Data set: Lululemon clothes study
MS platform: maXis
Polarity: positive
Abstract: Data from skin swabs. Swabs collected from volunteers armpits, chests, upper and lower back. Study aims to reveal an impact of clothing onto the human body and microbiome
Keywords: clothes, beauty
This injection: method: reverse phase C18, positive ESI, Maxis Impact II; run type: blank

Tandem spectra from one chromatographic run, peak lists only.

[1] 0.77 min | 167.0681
ions = [
    (97.994, 0.16),
    (98.976, 0.11),
    (139.001, 0.13),
    (139.093, 0.12),
    (151.035, 0.10),
    (167.069, 1.00)
]

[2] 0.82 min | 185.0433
ions = [
    (102.090, 0.46),
    (121.060, 0.24),
    (134.948, 0.31),
    (161.059, 0.34),
    (166.987, 0.29),
    (167.106, 0.20),
    (185.044, 1.00)
]

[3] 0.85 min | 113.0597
ions = [
    (112.037, 0.51),
    (113.028, 0.53),
    (113.060, 1.00)
]

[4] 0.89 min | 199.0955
ions = [
    (95.048, 0.19),
    (97.066, 0.21),
    (99.049, 0.28),
    (109.066, 0.27),
    (135.082, 0.45),
    (154.088, 0.25),
    (165.093, 0.30),
    (173.118, 0.24),
    (181.089, 0.25),
    (199.094, 1.00)
]

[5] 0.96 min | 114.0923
ions = [
    (84.950, 0.15),
    (114.092, 1.00)
]

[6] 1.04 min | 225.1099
ions = [
    (118.966, 0.33),
    (123.078, 0.20),
    (149.096, 0.15),
    (157.091, 0.14),
    (167.105, 0.21),
    (181.044, 0.15),
    (183.088, 0.20),
    (203.058, 0.31),
    (206.077, 0.24),
    (225.111, 1.00)
]

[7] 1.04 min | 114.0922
ions = [
    (113.066, 0.21),
    (113.961, 0.18),
    (114.093, 1.00)
]

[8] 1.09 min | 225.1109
ions = [
    (110.968, 0.21),
    (121.098, 0.14),
    (127.006, 0.20),
    (179.137, 0.17),
    (183.066, 0.22),
    (183.989, 0.24),
    (207.075, 0.24),
    (207.141, 0.24),
    (209.077, 0.31),
    (225.110, 1.00)
]

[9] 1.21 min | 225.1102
ions = [
    (109.103, 0.21),
    (114.093, 0.18),
    (159.934, 0.19),
    (162.094, 0.17),
    (179.860, 0.15),
    (180.066, 0.19),
    (181.072, 0.15),
    (195.019, 0.20),
    (206.090, 0.19),
    (225.112, 1.00)
]

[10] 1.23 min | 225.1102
ions = [
    (146.040, 0.39),
    (157.090, 0.28),
    (162.018, 0.25),
    (166.097, 0.28),
    (188.079, 0.33),
    (191.140, 0.24),
    (198.029, 0.28),
    (204.049, 0.28),
    (207.135, 0.38),
    (225.108, 1.00)
]

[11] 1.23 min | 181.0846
ions = [
    (89.936, 0.08),
    (159.964, 0.15),
    (181.083, 1.00)
]

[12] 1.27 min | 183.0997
ions = [
    (83.936, 0.05),
    (97.970, 0.06),
    (127.984, 0.06),
    (139.109, 0.05),
    (141.961, 0.06),
    (159.972, 0.12),
    (165.088, 0.08),
    (167.074, 0.07),
    (177.975, 0.07),
    (183.099, 1.00)
]

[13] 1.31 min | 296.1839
ions = [
    (134.047, 0.12),
    (149.088, 0.10),
    (165.085, 0.12),
    (181.086, 0.12),
    (183.100, 1.00),
    (183.166, 0.12),
    (184.100, 0.33),
    (199.067, 0.11),
    (211.060, 0.10),
    (224.027, 0.13)
]

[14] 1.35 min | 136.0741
ions = [
    (114.958, 0.09),
    (136.074, 1.00)
]

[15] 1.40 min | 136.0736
ions = [
    (102.968, 0.15),
    (136.074, 1.00)
]

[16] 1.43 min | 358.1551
ions = [
    (114.129, 0.22),
    (171.033, 0.27),
    (183.095, 0.30),
    (199.062, 0.45),
    (201.110, 0.25),
    (205.083, 0.23),
    (206.065, 0.24),
    (217.080, 0.23),
    (245.070, 0.27),
    (263.082, 1.00)
]

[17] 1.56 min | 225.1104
ions = [
    (95.082, 0.22),
    (114.092, 0.33),
    (123.080, 0.22),
    (143.110, 0.30),
    (153.093, 0.25),
    (167.110, 0.20),
    (183.093, 0.22),
    (188.063, 0.28),
    (199.093, 0.25),
    (225.114, 1.00)
]

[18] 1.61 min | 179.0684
ions = [
    (100.079, 0.40),
    (113.963, 0.36),
    (160.065, 0.36),
    (161.087, 0.37),
    (168.033, 0.36),
    (171.035, 0.27),
    (179.068, 1.00)
]

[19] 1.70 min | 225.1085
ions = [
    (114.080, 0.17),
    (114.106, 0.17),
    (123.120, 0.22),
    (158.998, 0.17),
    (160.055, 0.26),
    (163.082, 0.19),
    (164.060, 0.19),
    (165.087, 0.22),
    (208.100, 0.20),
    (225.111, 1.00)
]

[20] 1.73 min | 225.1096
ions = [
    (114.091, 0.27),
    (120.076, 0.24),
    (125.097, 0.24),
    (127.112, 0.23),
    (181.137, 0.22),
    (193.133, 0.37),
    (206.119, 0.32),
    (207.099, 0.29),
    (209.069, 0.21),
    (225.111, 1.00)
]

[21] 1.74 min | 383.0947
ions = [
    (123.047, 0.33),
    (183.093, 0.26),
    (195.061, 0.24),
    (199.093, 0.25),
    (225.093, 0.24),
    (227.126, 0.39),
    (266.120, 0.30),
    (268.167, 0.24),
    (320.152, 0.39),
    (383.096, 1.00)
]

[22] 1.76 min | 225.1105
ions = [
    (85.067, 0.24),
    (95.049, 0.24),
    (109.065, 0.22),
    (133.065, 0.18),
    (143.107, 0.18),
    (155.110, 0.20),
    (162.125, 0.18),
    (166.012, 0.23),
    (192.063, 0.20),
    (225.113, 1.00)
]

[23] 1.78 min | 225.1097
ions = [
    (114.091, 0.24),
    (119.068, 0.23),
    (135.043, 0.20),
    (137.101, 0.17),
    (141.956, 0.15),
    (178.126, 0.15),
    (182.122, 0.15),
    (188.055, 0.16),
    (207.147, 0.14),
    (225.108, 1.00)
]

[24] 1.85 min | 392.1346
ions = [
    (151.038, 0.23),
    (193.050, 0.22),
    (194.053, 0.27),
    (209.078, 0.22),
    (231.135, 0.23),
    (233.070, 0.22),
    (233.199, 0.33),
    (282.022, 0.24),
    (303.088, 1.00),
    (304.088, 0.42)
]

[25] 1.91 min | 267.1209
ions = [
    (115.078, 0.17),
    (151.103, 0.12),
    (163.075, 0.18),
    (183.101, 0.20),
    (243.078, 0.15),
    (249.104, 0.14),
    (255.045, 0.26),
    (267.121, 1.00)
]

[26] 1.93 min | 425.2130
ions = [
    (139.042, 0.09),
    (141.039, 0.10),
    (158.056, 0.11),
    (179.044, 0.09),
    (223.095, 1.00),
    (224.093, 0.17),
    (225.078, 0.11),
    (225.111, 0.56),
    (291.091, 0.33),
    (292.089, 0.10)
]

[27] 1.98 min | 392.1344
ions = [
    (147.055, 0.22),
    (151.029, 0.19),
    (151.048, 0.22),
    (163.039, 0.20),
    (165.053, 0.17),
    (195.099, 0.26),
    (223.097, 0.54),
    (303.087, 1.00),
    (304.090, 0.47),
    (333.091, 0.18)
]

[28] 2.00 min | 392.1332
ions = [
    (173.089, 0.26),
    (190.142, 0.34),
    (191.066, 0.43),
    (195.098, 0.41),
    (213.081, 0.25),
    (223.098, 0.49),
    (225.084, 0.26),
    (243.060, 0.26),
    (256.970, 0.26),
    (303.086, 1.00)
]

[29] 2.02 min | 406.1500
ions = [
    (99.083, 0.20),
    (104.071, 0.51),
    (146.920, 0.20),
    (161.978, 0.19),
    (169.083, 0.20),
    (192.091, 0.20),
    (262.064, 0.22),
    (303.087, 1.00),
    (304.095, 0.43),
    (406.153, 0.22)
]

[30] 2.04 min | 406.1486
ions = [
    (104.072, 0.34),
    (147.048, 0.09),
    (151.039, 0.20),
    (181.052, 0.07),
    (284.076, 0.07),
    (286.039, 0.08),
    (303.087, 1.00),
    (304.090, 0.12),
    (307.132, 0.07),
    (406.151, 0.14)
]

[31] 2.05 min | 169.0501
ions = [
    (109.062, 0.32),
    (109.091, 0.22),
    (111.044, 0.43),
    (125.034, 0.21),
    (141.054, 0.31),
    (146.971, 0.27),
    (150.062, 0.30),
    (151.076, 0.21),
    (152.082, 0.22),
    (169.052, 1.00)
]

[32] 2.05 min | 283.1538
ions = [
    (114.093, 0.35),
    (159.064, 0.17),
    (160.032, 0.18),
    (208.195, 0.17),
    (209.081, 0.15),
    (211.133, 0.18),
    (263.908, 0.18),
    (265.078, 0.16),
    (265.136, 0.18),
    (283.150, 1.00)
]

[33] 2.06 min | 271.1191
ions = [
    (109.018, 0.16),
    (153.100, 0.24),
    (154.073, 0.14),
    (180.158, 0.15),
    (197.083, 0.16),
    (212.070, 0.23),
    (237.126, 0.20),
    (241.092, 0.17),
    (253.141, 0.16),
    (271.120, 1.00)
]

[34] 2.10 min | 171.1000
ions = [
    (126.029, 0.13),
    (127.076, 0.19),
    (137.061, 0.20),
    (142.065, 0.07),
    (146.961, 0.16),
    (152.082, 0.11),
    (153.095, 0.14),
    (155.109, 0.24),
    (159.068, 0.07),
    (171.099, 1.00)
]

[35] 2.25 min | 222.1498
ions = [
    (107.091, 0.60),
    (133.065, 0.75),
    (145.070, 0.60),
    (162.062, 0.78),
    (165.046, 0.60),
    (169.119, 1.00),
    (180.101, 0.80),
    (204.131, 0.63),
    (204.157, 0.73),
    (205.097, 0.93)
]

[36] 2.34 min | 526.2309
ions = [
    (184.073, 0.57),
    (193.091, 0.57),
    (195.109, 0.80),
    (251.124, 1.00),
    (281.131, 0.60),
    (299.150, 0.58),
    (311.130, 0.70),
    (347.146, 0.80),
    (347.171, 0.70),
    (387.656, 0.62)
]

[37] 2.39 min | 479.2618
ions = [
    (151.025, 0.07),
    (177.073, 0.07),
    (209.083, 0.08),
    (232.056, 0.08),
    (240.079, 0.10),
    (241.135, 0.09),
    (251.125, 1.00),
    (252.128, 0.22),
    (283.153, 0.10),
    (443.243, 0.10)
]

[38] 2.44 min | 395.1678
ions = [
    (101.055, 0.11),
    (167.073, 0.13),
    (171.111, 0.11),
    (175.075, 0.09),
    (207.105, 0.12),
    (209.080, 1.00),
    (210.086, 0.12),
    (211.085, 0.10),
    (308.190, 0.10),
    (377.091, 0.10)
]

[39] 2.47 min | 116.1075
ions = [
    (98.102, 0.09),
    (116.108, 1.00)
]

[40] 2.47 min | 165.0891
ions = [
    (123.076, 0.24),
    (154.060, 0.23),
    (154.971, 0.26),
    (165.089, 1.00)
]

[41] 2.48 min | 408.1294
ions = [
    (106.029, 0.28),
    (124.042, 0.32),
    (178.121, 0.29),
    (183.048, 0.22),
    (208.143, 0.23),
    (250.070, 0.26),
    (276.127, 0.25),
    (278.162, 0.60),
    (278.209, 0.23),
    (408.133, 1.00)
]

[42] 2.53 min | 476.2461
ions = [
    (102.057, 0.39),
    (216.123, 0.47),
    (242.160, 0.36),
    (257.139, 0.35),
    (262.125, 0.43),
    (265.136, 0.35),
    (281.142, 0.30),
    (283.150, 0.50),
    (474.191, 0.31),
    (476.247, 1.00)
]

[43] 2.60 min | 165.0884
ions = [
    (95.082, 0.24),
    (105.036, 0.34),
    (109.066, 0.44),
    (120.081, 0.43),
    (121.065, 0.38),
    (121.104, 0.49),
    (140.032, 0.51),
    (146.057, 0.37),
    (147.043, 0.44),
    (165.089, 1.00)
]

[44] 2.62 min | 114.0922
ions = [
    (114.092, 1.00),
    (114.138, 0.11),
    (114.201, 0.04)
]

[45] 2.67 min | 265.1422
ions = [
    (121.067, 0.14),
    (154.095, 0.14),
    (176.041, 0.14),
    (207.100, 0.30),
    (209.127, 0.16),
    (213.120, 0.20),
    (221.080, 0.14),
    (226.122, 0.16),
    (254.095, 0.16),
    (265.140, 1.00)
]

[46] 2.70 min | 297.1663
ions = [
    (147.014, 0.19),
    (167.030, 0.19),
    (176.069, 0.19),
    (183.099, 0.19),
    (217.097, 0.19),
    (218.143, 0.17),
    (221.118, 0.17),
    (263.124, 0.29),
    (278.129, 0.30),
    (297.169, 1.00)
]

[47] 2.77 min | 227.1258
ions = [
    (101.061, 0.17),
    (119.087, 0.17),
    (123.083, 0.28),
    (149.105, 0.18),
    (167.143, 0.30),
    (191.142, 0.42),
    (208.143, 0.30),
    (209.113, 0.25),
    (209.154, 0.66),
    (227.128, 1.00)
]

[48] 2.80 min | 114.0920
ions = [
    (113.021, 0.09),
    (114.031, 0.17),
    (114.093, 1.00),
    (114.129, 0.10)
]

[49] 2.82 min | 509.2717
ions = [
    (97.030, 0.08),
    (178.052, 0.08),
    (181.050, 0.17),
    (265.105, 0.26),
    (265.140, 0.29),
    (267.156, 1.00),
    (268.163, 0.11),
    (291.120, 0.11),
    (295.133, 0.14),
    (313.098, 0.12)
]

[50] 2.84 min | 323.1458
ions = [
    (95.055, 0.13),
    (175.078, 0.17),
    (181.051, 0.15),
    (189.056, 0.13),
    (199.068, 0.14),
    (233.025, 0.16),
    (258.079, 0.16),
    (277.025, 0.14),
    (289.181, 0.13),
    (323.146, 1.00)
]

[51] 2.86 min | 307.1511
ions = [
    (85.027, 0.16),
    (127.075, 0.19),
    (159.072, 0.15),
    (195.098, 0.15),
    (267.044, 0.18),
    (269.111, 0.17),
    (273.193, 0.16),
    (291.352, 0.15),
    (294.068, 0.19),
    (307.151, 1.00)
]

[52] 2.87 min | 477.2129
ions = [
    (181.048, 0.60),
    (207.106, 0.27),
    (225.093, 0.34),
    (249.108, 0.58),
    (251.123, 0.31),
    (279.144, 0.48),
    (297.147, 1.00),
    (298.149, 0.26),
    (411.136, 0.26),
    (423.311, 0.28)
]

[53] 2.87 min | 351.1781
ions = [
    (157.064, 0.19),
    (167.046, 0.17),
    (176.089, 0.19),
    (183.110, 0.16),
    (207.044, 0.17),
    (258.041, 0.17),
    (265.078, 0.18),
    (293.082, 0.21),
    (315.053, 0.22),
    (351.180, 1.00)
]

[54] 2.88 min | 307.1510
ions = [
    (102.095, 0.14),
    (105.074, 0.14),
    (181.052, 0.19),
    (204.143, 0.13),
    (207.141, 0.12),
    (247.119, 0.16),
    (260.131, 0.16),
    (261.095, 0.15),
    (289.197, 0.16),
    (307.152, 1.00)
]

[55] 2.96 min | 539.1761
ions = [
    (181.049, 0.86),
    (197.083, 0.85),
    (219.102, 0.86),
    (233.080, 0.32),
    (237.097, 0.30),
    (253.135, 0.30),
    (267.160, 1.00),
    (268.156, 0.38),
    (295.150, 0.33),
    (343.107, 0.46)
]

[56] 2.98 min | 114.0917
ions = [
    (96.083, 0.12),
    (114.092, 1.00)
]

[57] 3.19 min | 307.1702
ions = [
    (113.061, 1.00),
    (113.085, 0.05),
    (114.062, 0.19),
    (137.022, 0.05),
    (165.110, 0.05),
    (171.103, 0.05),
    (177.009, 0.04),
    (209.144, 0.04),
    (266.061, 0.05),
    (289.111, 0.04)
]

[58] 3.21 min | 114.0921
ions = [
    (114.073, 0.13),
    (114.092, 1.00),
    (114.163, 0.03)
]

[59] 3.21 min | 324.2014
ions = [
    (95.045, 0.29),
    (113.060, 1.00),
    (114.064, 0.33),
    (141.089, 0.16),
    (181.051, 0.26),
    (197.119, 0.17),
    (209.158, 0.24),
    (210.110, 0.16),
    (251.085, 0.17),
    (307.173, 0.42)
]

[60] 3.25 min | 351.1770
ions = [
    (123.043, 0.16),
    (205.114, 0.19),
    (233.156, 0.16),
    (247.040, 0.18),
    (253.144, 0.21),
    (281.150, 0.20),
    (294.180, 0.21),
    (349.150, 0.16),
    (349.165, 0.16),
    (351.176, 1.00)
]
